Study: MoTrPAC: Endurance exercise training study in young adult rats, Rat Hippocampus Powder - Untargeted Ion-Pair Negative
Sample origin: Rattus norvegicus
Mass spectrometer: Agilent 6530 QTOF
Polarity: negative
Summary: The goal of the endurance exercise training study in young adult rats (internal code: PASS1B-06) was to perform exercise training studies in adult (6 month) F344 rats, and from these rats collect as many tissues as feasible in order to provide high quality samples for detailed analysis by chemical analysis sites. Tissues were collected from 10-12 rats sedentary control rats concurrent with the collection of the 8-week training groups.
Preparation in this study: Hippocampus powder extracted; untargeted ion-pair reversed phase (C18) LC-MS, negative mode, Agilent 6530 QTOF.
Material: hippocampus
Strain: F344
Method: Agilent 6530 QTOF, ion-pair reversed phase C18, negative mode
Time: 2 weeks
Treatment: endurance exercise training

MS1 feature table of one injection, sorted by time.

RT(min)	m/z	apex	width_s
1.02	1020.915	4.6e3	6
1.02	840.943	4.6e3	8
1.02	627.009	4.3e3	7
1.02	365.032	4.2e3	6
1.02	824.966	4.2e3	8
1.02	545.010	4.1e3	8
1.02	578.959	3.4e3	6
1.02	836.899	3.1e3	8
1.02	562.984	2.7e3	6
1.02	760.947	2.3e3	8
1.03	1108.944	2.4e3	5
1.05	283.040	4.3e3	6
1.05	592.958	3.5e3	11
1.05	968.914	3.2e3	8
1.05	481.001	3.2e3	7
1.05	788.920	2.1e3	8
1.05	578.982	2.1e3	6
1.05	1133.917	2.1e3	11
1.07	480.983	4.8e3	6
1.07	856.915	4.7e3	5
1.07	758.939	4.4e3	6
1.07	381.007	4.3e3	6
1.07	676.937	3.7e3	7
1.07	692.917	1.4e3	9
1.10	870.926	4.1e3	8
1.10	496.975	2.9e3	6
1.10	396.996	2.9e3	6
1.10	690.939	2.6e3	6
1.10	684.983	2.5e3	11
1.10	1099.923	1.6e3	10
1.12	1023.910	4.4e3	7
1.12	158.996	3.7e3	4
1.12	1195.912	3.6e3	9
1.12	1015.931	3.3e3	9
1.12	799.019	3.2e3	7
1.12	748.880	3.1e3	7
1.12	950.895	3.0e3	7
1.12	1179.381	2.8e3	6
1.12	1032.410	2.7e3	4
1.12	1040.394	2.5e3	6
1.12	1055.869	2.4e3	7
1.12	886.904	1.7e3	8
1.12	1000.390	1.7e3	5
1.13	1180.882	4.7e3	8
1.13	254.978	4.7e3	8
1.13	1172.395	4.6e3	7
1.13	1196.895	4.5e3	5
1.13	1147.922	4.5e3	7
1.13	1064.921	4.5e3	5
1.13	983.916	4.4e3	4
1.13	1097.868	4.3e3	5
1.13	354.958	4.3e3	8
1.13	1123.400	4.3e3	7
1.13	1178.880	4.2e3	9
1.13	1016.929	4.2e3	8
1.13	942.843	4.2e3	7
1.13	982.915	4.0e3	7
1.13	1097.930	3.9e3	8
1.13	1131.392	3.7e3	4
1.13	1163.403	3.5e3	4
1.13	1082.396	3.5e3	7
1.13	1033.408	3.4e3	4
1.13	1156.416	3.4e3	4
1.13	1148.902	3.3e3	9
1.13	1074.409	3.2e3	8
1.13	1114.414	3.2e3	7
1.13	1124.831	3.1e3	5
1.13	1197.416	3.1e3	4
1.13	1122.400	3.1e3	7
1.13	1048.937	3.1e3	4
1.13	1081.398	2.9e3	4
1.13	1145.864	2.9e3	8
1.13	1047.886	2.8e3	4
1.13	998.893	2.8e3	7
1.13	1057.433	2.8e3	7
1.13	1089.387	2.7e3	4
1.13	650.900	2.6e3	4
1.13	1107.422	2.6e3	4
1.13	1024.419	2.6e3	7
1.13	1138.376	2.6e3	5
1.13	881.025	2.5e3	7
1.13	701.039	2.5e3	4
1.13	536.949	2.4e3	10
1.13	967.938	2.4e3	8
1.13	765.992	2.4e3	10
1.13	1107.988	2.1e3	8
1.13	1198.921	1.9e3	4
1.15	666.013	4.0e3	8
1.15	1040.078	3.9e3	8
1.15	1123.955	3.8e3	9
1.15	1038.826	3.6e3	7
1.15	934.918	2.7e3	7
1.15	896.999	2.6e3	7
1.15	941.911	2.4e3	4
1.17	945.975	2.3e3	10
1.23	361.139	3.0e3	3
1.23	242.080	2.6e3	3
1.25	669.092	2.8e3	7
1.25	286.978	2.7e3	4
1.25	794.109	2.4e3	5
